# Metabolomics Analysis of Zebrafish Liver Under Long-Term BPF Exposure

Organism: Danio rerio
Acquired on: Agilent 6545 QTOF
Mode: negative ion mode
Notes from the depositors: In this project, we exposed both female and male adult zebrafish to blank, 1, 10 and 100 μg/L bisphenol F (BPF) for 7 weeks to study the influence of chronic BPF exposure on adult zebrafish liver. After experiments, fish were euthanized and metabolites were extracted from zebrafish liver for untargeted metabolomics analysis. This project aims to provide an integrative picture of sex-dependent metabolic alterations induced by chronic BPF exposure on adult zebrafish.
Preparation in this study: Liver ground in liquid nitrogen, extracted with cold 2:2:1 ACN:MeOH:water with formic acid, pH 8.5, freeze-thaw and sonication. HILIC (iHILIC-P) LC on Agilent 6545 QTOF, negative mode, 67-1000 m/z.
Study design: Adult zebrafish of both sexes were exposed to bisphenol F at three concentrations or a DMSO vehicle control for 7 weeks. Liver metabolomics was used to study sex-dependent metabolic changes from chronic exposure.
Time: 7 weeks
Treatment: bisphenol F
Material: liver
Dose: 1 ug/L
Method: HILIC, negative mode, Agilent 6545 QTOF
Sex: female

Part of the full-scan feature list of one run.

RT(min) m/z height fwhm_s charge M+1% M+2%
0.18 119.0 1.1e4 12 - - -
0.53 119.0 1.1e4 14 - - -
0.61 183.9 1.0e3 4 - - -
0.64 143.1 5.5e2 5 - - -
0.68 89.0 6.8e2 17 - - -
0.69 157.1 5.3e2 8 - - -
0.71 250.0 7.6e2 27 - - -
0.73 95.0 1.4e4 69 - - -
0.73 173.0 2.6e3 17 - - -
0.73 143.1 5.4e2 12 - - -
0.74 116.9 1.1e3 19 - - -
0.74 171.0 6.7e2 17 - - -
0.74 87.0 5.4e2 12 - - -
0.74 258.9 4.5e2 15 - - -
0.76 311.2 8.0e2 12 - - -
0.78 77.0 8.1e2 69 - - -
0.79 336.9 1.0e3 15 - - -
0.79 169.1 5.8e2 17 - - -
0.81 208.9 6.7e2 15 - - -
0.84 104.0 1.5e3 20 - - -
0.84 83.0 7.0e2 17 - - -
0.89 509.3 3.9e4 5 1 24 5
0.89 507.3 1.5e3 5 - - -
0.91 865.5 1.4e5 6 1 43 10
0.91 525.3 1.2e3 6 - - -
0.91 489.3 6.6e2 6 - - -
0.93 473.3 3.3e4 7 1 20 3
0.93 325.2 6.0e3 6 1 17 -
0.93 339.2 3.8e3 7 1 17 -
0.93 265.1 3.2e3 7 - - -
0.93 535.3 2.3e3 6 1 30 -
0.93 590.4 1.6e3 6 - - -
0.93 279.2 7.5e2 8 - - -
0.93 773.5 7.1e2 5 - - -
0.93 481.3 5.8e2 6 - - -
0.93 747.5 5.8e2 6 - - -
0.93 337.2 4.7e2 6 - - -
0.94 321.2 1.1e4 7 1 15 5
0.94 311.2 6.8e3 7 1 17 5
0.94 297.2 2.5e3 8 1 16 -
0.94 434.2 1.8e3 8 1 26 -
0.96 605.4 1.4e4 5 1 30 6
0.96 362.2 3.8e3 7 1 19 -
0.96 309.3 2.9e3 4 1 21 -
0.96 386.2 1.5e3 7 - - -
0.96 388.3 1.4e3 6 1 25 -
0.96 269.2 1.2e3 3 - - -
0.96 591.4 1.2e3 6 1 31 -
0.96 408.2 8.6e2 7 - - -
0.96 370.0 5.4e2 5 - - -
0.96 229.1 4.8e2 5 - - -
0.96 719.5 4.5e2 4 - - -
0.98 327.2 2.8e5 6 1 17 9
0.98 281.3 2.0e5 5 1 13 19
0.98 279.2 8.5e4 6 1 13 -
0.98 301.2 4.3e4 6 1 14 24
0.98 883.5 2.2e4 5 1 37 -
0.98 881.5 1.8e4 5 1 39 -
0.98 834.5 7.3e3 5 1 42 16
0.98 885.6 7.2e3 5 1 31 9
0.98 855.5 4.9e3 5 1 50 -
0.98 806.5 4.3e3 5 1 41 23
0.98 307.3 3.4e3 6 1 17 18
0.98 305.2 3.2e3 6 - - -
0.98 857.5 3.1e3 5 1 44 19
0.98 879.5 2.7e3 5 1 44 -
0.98 331.3 2.4e3 7 1 23 -
0.98 267.2 1.4e3 8 - - -
0.98 271.2 8.7e2 9 - - -
0.98 349.3 7.4e2 6 - - -
0.98 832.5 6.8e2 5 1 66 -
0.98 907.5 6.4e2 5 - - -
0.98 909.5 6.3e2 5 - - -
0.98 905.5 5.5e2 4 - - -
0.98 295.2 5.4e2 4 - - -
0.98 355.3 5.0e2 6 - - -
0.98 459.3 4.5e2 4 - - -
0.99 249.0 5.1e4 28 - - -
0.99 253.2 5.1e3 7 1 14 -
0.99 277.2 2.5e3 7 1 20 -
0.99 305.2 1.2e3 6 - - -
0.99 654.3 7.7e2 5 1 64 -
0.99 621.4 6.7e2 7 - - -
1.01 429.4 7.0e3 6 1 28 -
1.01 269.1 1.6e3 7 1 27 -
1.01 241.2 1.3e3 8 - - -
1.01 555.3 1.2e3 6 - - -
1.01 236.1 7.9e2 5 - - -
1.01 343.2 5.7e2 5 - - -
1.03 293.2 6.0e4 6 1 12 2
1.03 697.3 2.6e3 5 1 32 -
1.03 297.2 8.8e2 7 - - -
1.03 513.3 6.2e2 4 - - -
1.03 436.2 5.4e2 5 - - -
1.03 311.3 5.3e2 7 - - -
1.03 814.5 5.1e2 7 1 51 -
1.04 255.2 6.1e5 7 1 13 1
1.04 283.3 2.4e5 6 1 8 1
1.04 515.3 2.8e4 7 1 22 5
1.04 762.5 1.3e4 7 1 39 -
1.04 375.3 1.2e4 6 1 17 3
1.04 374.2 1.1e4 6 1 18 19
1.04 336.3 9.9e3 6 1 22 -
1.04 329.3 7.1e3 4 1 18 -
1.04 403.3 6.3e3 6 1 18 -
1.04 790.5 6.2e3 7 1 44 20
1.04 788.5 5.0e3 6 1 40 -
1.04 764.5 5.0e3 7 1 33 15
1.04 786.5 3.7e3 7 1 44 -
1.04 357.3 3.2e3 6 1 20 -
1.04 736.5 2.2e3 8 1 48 26
1.04 746.5 8.8e2 7 - - -
1.04 760.5 7.7e2 7 1 45 -
1.04 585.5 7.3e2 5 - - -
1.04 687.6 7.0e2 4 - - -
1.04 371.3 6.0e2 7 - - -
1.04 352.3 5.8e2 6 - - -
1.04 205.2 5.7e2 5 - - -
1.04 221.2 5.2e2 7 - - -
1.04 611.5 5.1e2 4 - - -
1.06 227.2 1.2e4 6 1 15 -
1.06 912.5 2.5e3 7 1 51 -
1.06 199.2 2.2e3 7 - - -
1.06 938.6 1.5e3 8 1 66 -
1.06 878.6 1.0e3 7 1 43 -
1.06 918.6 9.3e2 8 1 57 -
1.06 390.3 7.6e2 5 - - -
1.06 882.6 6.4e2 8 - - -
1.06 308.3 6.3e2 6 - - -
1.06 920.6 5.9e2 7 1 49 -
1.08 866.6 2.2e5 7 1 42 16
1.08 840.5 3.0e4 6 1 35 25
1.08 892.6 2.5e4 7 1 39 -
1.08 890.6 1.8e4 7 1 39 -
1.08 850.6 1.1e4 7 1 44 -
1.08 894.6 1.0e4 7 1 34 -
1.08 864.5 8.1e3 8 1 45 -
1.08 844.6 7.4e3 8 1 38 -
1.08 846.6 4.4e3 7 1 37 15
1.08 880.6 1.5e3 8 1 46 -
1.08 848.6 1.4e3 6 1 40 -
1.08 876.6 1.4e3 7 1 53 -
1.08 914.6 1.2e3 7 1 47 -
1.08 874.6 1.2e3 7 1 43 -
1.08 916.6 1.1e3 7 1 51 -
1.08 888.5 9.0e2 9 1 45 -
1.08 794.6 5.2e2 4 - - -
1.09 820.6 3.5e4 6 1 35 7
1.09 818.6 1.2e4 7 1 40 -
1.09 804.6 2.2e3 7 1 45 25
1.09 824.5 1.9e3 8 1 41 -
1.09 816.5 1.1e3 9 1 46 -
1.09 802.6 8.5e2 8 1 51 -
1.09 826.6 8.3e2 7 - - -
1.09 878.6 7.1e2 10 1 60 -
1.09 828.6 6.6e2 6 - - -
1.09 838.5 4.8e2 7 - - -
1.09 830.6 4.8e2 6 - - -
1.09 834.6 4.5e2 6 - - -
1.11 171.1 2.3e3 7 - - -
1.11 183.0 6.1e2 14 - - -
1.11 165.0 5.9e2 6 - - -
1.13 157.1 9.1e3 7 1 10 -
1.16 545.3 5.0e2 8 - - -
1.18 115.1 7.0e2 40 - - -
1.19 531.3 6.0e5 7 1 23 5
1.19 113.0 4.6e3 6 - - -
1.19 143.1 1.8e3 8 - - -
1.19 529.3 1.7e3 7 1 30 -
1.19 69.0 6.9e2 6 - - -
1.19 378.2 5.1e2 4 - - -
1.21 763.6 1.8e3 7 1 44 -
1.23 185.0 3.5e3 6 - - -
1.23 220.1 2.8e3 6 - - -
1.23 173.0 1.5e3 7 - - -
1.24 568.3 3.0e3 5 1 33 16
1.24 129.1 8.8e2 6 - - -
1.24 481.2 8.4e2 7 - - -
1.24 506.3 6.4e2 4 - - -
1.24 484.3 6.2e2 4 - - -
1.24 75.0 5.7e2 43 - - -
1.24 486.3 5.4e2 4 - - -
1.26 628.3 4.4e4 5 1 23 11
1.26 584.4 4.0e4 4 1 17 1
1.26 524.3 1.7e4 5 1 24 10
1.26 619.3 5.7e3 5 1 29 -
1.26 480.3 5.3e3 5 1 23 -
1.26 129.1 4.7e3 5 - - -
1.26 568.4 2.5e3 4 1 40 19
1.26 612.3 2.3e3 5 1 32 -
1.26 610.4 2.2e3 5 - - -
1.26 608.4 2.0e3 5 - - -
1.26 606.3 1.2e3 4 - - -
1.26 242.1 8.2e2 6 - - -
1.26 437.3 8.2e2 4 - - -
1.26 352.3 6.9e2 8 - - -
1.26 599.3 6.5e2 4 - - -
1.27 556.3 4.2e5 4 1 22 3
1.27 582.3 9.2e4 5 1 19 -
1.27 580.3 2.7e4 4 1 20 -
